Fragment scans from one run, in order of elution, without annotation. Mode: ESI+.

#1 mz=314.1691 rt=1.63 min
Peak: 70.067 / 93; Peak: 86.097 / 57; Peak: 94.041 / 34; Peak: 104.108 / 39; Peak: 112.052 / 301; Peak: 121.065 / 93;
Peak: 150.066 / 720; Peak: 152.065 / 47; Peak: 152.106 / 81; Peak: 160.093 / 38; Peak: 168.076 / 1000; Peak: 171.156 / 39;
Peak: 184.071 / 96; Peak: 211.145 / 70; Peak: 224.125 / 59; Peak: 252.106 / 37; Peak: 296.122 / 105; Peak: 296.150 / 54

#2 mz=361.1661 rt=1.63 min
Peak: 86.098 / 204; Peak: 121.078 / 177; Peak: 133.077 / 148; Peak: 135.030 / 140; Peak: 135.091 / 223; Peak: 145.075 / 127;
Peak: 161.047 / 117; Peak: 163.085 / 375; Peak: 168.028 / 97; Peak: 178.074 / 1000; Peak: 181.097 / 241; Peak: 199.107 / 775;
Peak: 224.078 / 589; Peak: 229.119 / 101; Peak: 253.123 / 123; Peak: 343.142 / 157; Peak: 343.165 / 95; Peak: 361.161 / 701

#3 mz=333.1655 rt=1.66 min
Peak: 55.062 / 37; Peak: 72.083 / 100; Peak: 84.048 / 109; Peak: 86.097 / 974; Peak: 87.103 / 39; Peak: 110.056 / 33;
Peak: 121.074 / 30; Peak: 128.071 / 39; Peak: 132.101 / 1000; Peak: 133.105 / 75; Peak: 142.049 / 35; Peak: 156.066 / 311;
Peak: 158.083 / 34; Peak: 183.105 / 49; Peak: 184.063 / 108; Peak: 190.109 / 31; Peak: 202.070 / 100; Peak: 297.143 / 31

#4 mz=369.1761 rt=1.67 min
Peak: 70.066 / 36; Peak: 97.074 / 49; Peak: 121.066 / 33; Peak: 123.089 / 66; Peak: 132.106 / 51; Peak: 133.108 / 34;
Peak: 137.044 / 31; Peak: 167.086 / 31; Peak: 168.089 / 172; Peak: 185.091 / 1000; Peak: 215.133 / 82; Peak: 237.098 / 55;
Peak: 249.124 / 56; Peak: 351.160 / 139

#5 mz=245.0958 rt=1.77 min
Peak: 70.067 / 184; Peak: 84.044 / 51; Peak: 86.098 / 30; Peak: 125.069 / 338; Peak: 153.099 / 109; Peak: 181.096 / 1000;
Peak: 217.061 / 31; Peak: 245.095 / 42

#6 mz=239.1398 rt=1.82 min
Peak: 53.044 / 37; Peak: 55.057 / 818; Peak: 57.036 / 367; Peak: 65.038 / 39; Peak: 73.067 / 1000; Peak: 75.046 / 189;
Peak: 91.055 / 74; Peak: 101.063 / 36; Peak: 130.979 / 34; Peak: 136.074 / 83; Peak: 147.099 / 380; Peak: 166.109 / 31;
Peak: 239.136 / 170

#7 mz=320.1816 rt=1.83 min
Peak: 60.048 / 77; Peak: 69.072 / 61; Peak: 74.063 / 38; Peak: 84.045 / 34; Peak: 86.098 / 470; Peak: 87.054 / 82;
Peak: 120.066 / 34; Peak: 128.108 / 154; Peak: 130.086 / 75; Peak: 136.054 / 35; Peak: 173.128 / 1000; Peak: 175.108 / 65;
Peak: 183.111 / 43; Peak: 201.123 / 91; Peak: 203.105 / 57; Peak: 215.137 / 73; Peak: 258.155 / 35; Peak: 274.148 / 44

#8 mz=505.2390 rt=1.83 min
Peak: 55.059 / 30; Peak: 72.082 / 260; Peak: 120.080 / 43; Peak: 126.092 / 64; Peak: 171.146 / 88; Peak: 199.146 / 38;
Peak: 208.125 / 49; Peak: 217.154 / 1000; Peak: 225.158 / 43; Peak: 267.128 / 99; Peak: 271.165 / 280; Peak: 289.197 / 45

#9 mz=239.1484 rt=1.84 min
Peak: 55.058 / 799; Peak: 57.036 / 350; Peak: 73.067 / 1000; Peak: 75.045 / 93; Peak: 123.091 / 47; Peak: 147.101 / 253

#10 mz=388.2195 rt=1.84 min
Peak: 73.048 / 238; Peak: 86.097 / 240; Peak: 129.059 / 109; Peak: 130.048 / 153; Peak: 147.075 / 256; Peak: 149.046 / 141;
Peak: 154.084 / 107; Peak: 242.083 / 90; Peak: 248.986 / 227; Peak: 250.975 / 91; Peak: 265.013 / 234; Peak: 266.994 / 1000;
Peak: 268.976 / 94; Peak: 298.068 / 99; Peak: 298.140 / 132; Peak: 355.072 / 737; Peak: 370.190 / 166; Peak: 388.217 / 340

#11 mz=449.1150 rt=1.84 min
Peak: 84.046 / 40; Peak: 116.072 / 35; Peak: 125.071 / 73; Peak: 148.070 / 59; Peak: 167.084 / 39; Peak: 171.122 / 43;
Peak: 199.053 / 1000; Peak: 201.066 / 154; Peak: 215.090 / 56; Peak: 219.078 / 32; Peak: 231.038 / 78; Peak: 231.049 / 33;
Peak: 249.050 / 86; Peak: 274.069 / 54; Peak: 299.152 / 38; Peak: 320.077 / 363; Peak: 413.149 / 33; Peak: 414.147 / 44

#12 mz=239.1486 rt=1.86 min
Peak: 55.057 / 811; Peak: 57.036 / 355; Peak: 73.066 / 1000; Peak: 75.044 / 113; Peak: 147.100 / 314; Peak: 193.096 / 33

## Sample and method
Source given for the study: vinegar
Acquired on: Agilent 5977B,  TripleTOF5600
This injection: material: commercial vinegar
Title: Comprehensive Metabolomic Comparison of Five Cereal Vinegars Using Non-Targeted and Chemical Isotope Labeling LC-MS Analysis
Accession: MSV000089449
